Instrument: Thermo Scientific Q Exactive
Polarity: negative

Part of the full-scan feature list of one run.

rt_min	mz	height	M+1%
16.32	354.873	1.7e4	-
16.32	237.902	1.6e4	-
16.32	496.795	1.5e4	-
16.32	108.022	1.5e4	-
16.32	153.031	1.3e4	-
16.32	201.020	1.2e4	-
16.32	288.950	1.2e4	-
16.33	476.821	2.9e4	-
16.33	354.839	2.5e4	-
16.33	330.871	1.4e4	-
16.34	278.950	5.2e4	-
16.34	296.870	5.0e4	-
16.34	83.050	1.8e4	-
16.34	296.820	1.7e4	-
16.34	139.015	1.5e4	-
16.34	196.807	1.5e4	-
16.34	276.932	1.2e4	-
16.36	414.846	2.1e4	-
16.36	141.030	1.2e4	-
16.36	75.029	1.1e4	-
16.37	122.025	3.7e4	-
16.37	458.853	1.8e4	-
16.37	173.045	1.5e4	-
16.37	76.012	1.5e4	-
16.37	194.860	1.5e4	-
16.37	180.952	1.3e4	-
16.37	187.134	1.3e4	-
16.38	474.813	1.5e4	-
16.38	272.878	1.4e4	-
16.39	332.891	4.8e4	-
16.39	220.996	1.5e4	-
16.39	95.985	1.1e4	-
16.40	438.854	2.2e4	-
16.40	99.020	1.4e4	-
16.40	132.057	1.4e4	-
16.40	360.876	1.3e4	-
16.40	105.046	1.1e4	-
16.41	228.005	1.1e4	-
16.42	143.991	1.4e4	-
16.42	215.093	1.4e4	-
